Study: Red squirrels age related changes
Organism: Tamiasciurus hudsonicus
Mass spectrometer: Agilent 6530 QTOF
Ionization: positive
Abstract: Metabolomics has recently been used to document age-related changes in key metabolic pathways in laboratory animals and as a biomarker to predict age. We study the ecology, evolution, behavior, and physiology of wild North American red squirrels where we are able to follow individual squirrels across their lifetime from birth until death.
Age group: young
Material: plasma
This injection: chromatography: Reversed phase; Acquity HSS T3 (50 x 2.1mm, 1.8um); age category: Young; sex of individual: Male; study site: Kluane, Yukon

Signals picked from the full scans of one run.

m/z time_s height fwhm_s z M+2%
139.968 1038 2.8e3 4 - -
193.123 1039 3.0e3 4 - -
371.184 1041 3.7e3 5 1 -
550.315 1041 1.7e4 5 1 -
349.200 1041 3.5e3 6 - -
294.635 1041 3.4e3 4 - -
335.188 1043 2.6e3 4 - -
345.169 1045 1.5e4 5 1 -
291.158 1047 2.6e3 11 - -
552.327 1048 2.8e3 11 - -
333.170 1048 1.8e4 5 1 -
311.187 1048 1.5e4 5 1 7
201.185 1048 4.6e3 5 1 -
550.315 1049 1.7e4 9 - -
223.167 1049 1.5e4 5 - -
230.248 1049 9.2e3 5 1 -
183.174 1049 4.1e3 6 - -
344.279 1049 3.2e3 6 - -
273.108 1049 3.0e3 6 - -
572.297 1049 2.7e3 8 1 -
143.961 1052 7.8e3 122 - -
551.318 1052 5.5e3 9 - -
279.056 1052 5.5e3 6 1 -
217.085 1052 4.8e3 6 1 -
158.055 1052 1.3e4 5 2 -
149.060 1052 9.9e3 6 1 -
326.046 1052 3.4e3 5 1 -
137.541 1052 2.7e3 4 - -
234.590 1053 4.6e3 4 - -
312.068 1053 2.8e3 5 - -
357.205 1054 5.4e3 5 - -
168.983 1054 3.5e3 65 - -
145.955 1054 3.3e3 183 - -
317.210 1054 1.1e4 4 - -
211.168 1054 2.8e3 4 - -
129.983 1054 2.7e3 59 - -
277.180 1055 3.6e3 5 - -
249.150 1056 4.0e3 3 - -
290.270 1056 1.1e4 5 1 -
405.229 1056 2.6e3 9 1 -
274.275 1057 3.8e3 5 1 -
390.286 1058 1.8e4 6 1 6
311.217 1058 3.9e3 5 - -
508.267 1060 2.9e3 6 - -
409.167 1060 3.1e3 5 - -
334.295 1060 2.9e3 5 - -
218.155 1062 5.3e3 5 - -
550.315 1063 1.2e4 6 1 -
172.170 1063 1.0e4 5 1 -
194.148 1063 2.7e3 6 - -
237.148 1063 2.8e3 4 - -
249.182 1064 4.9e3 7 1 -
227.200 1064 2.8e3 5 - -
96.962 1066 3.8e3 309 - -
233.154 1068 1.3e4 4 1 8
186.086 1068 3.0e3 5 2 -
355.191 1069 3.1e3 5 1 -
315.196 1069 3.0e3 5 - -
449.216 1069 3.5e3 5 - -
140.989 1070 3.0e3 5 - -
295.191 1071 6.8e3 6 - -
317.179 1071 4.4e3 4 - -
590.311 1071 4.4e3 6 1 17
167.013 1073 7.2e3 418 1 -
230.248 1073 4.7e3 6 1 -
139.968 1074 2.7e3 6 - -
743.306 1076 4.0e3 4 1 -
294.635 1076 1.4e4 5 2 -
572.296 1076 1.3e4 5 1 -
302.118 1076 2.8e3 4 - -
583.216 1077 6.5e3 4 1 11
561.233 1077 5.5e3 5 1 10
434.248 1077 5.0e3 6 - -
302.622 1077 4.5e3 5 2 -
269.176 1078 3.7e3 5 1 -
291.158 1079 9.0e3 5 1 -
221.152 1079 4.3e3 6 1 -
529.315 1081 8.0e3 5 1 12
508.268 1081 6.0e3 5 1 -
815.335 1081 4.8e3 5 - -
479.337 1082 5.0e3 5 1 -
519.330 1082 8.4e3 5 1 -
409.259 1082 6.0e3 4 1 -
815.088 1082 4.5e3 5 2 -
140.994 1082 2.8e3 8 - -
356.280 1083 1.1e4 5 1 -
568.325 1084 4.7e3 6 - -
143.992 1084 3.2e3 6 - -
660.301 1084 3.0e3 6 1 -
294.635 1085 1.6e4 5 2 -
572.297 1085 1.5e4 5 1 -
302.621 1085 4.5e3 5 2 -
280.190 1086 4.1e3 5 - -
209.153 1086 3.4e3 11 - -
331.247 1086 3.0e3 6 1 -
140.990 1087 2.8e3 3 - -
231.136 1087 6.3e3 6 - -
351.215 1087 2.6e3 10 - -
566.354 1088 5.0e3 6 1 -
267.162 1089 2.8e3 4 1 -
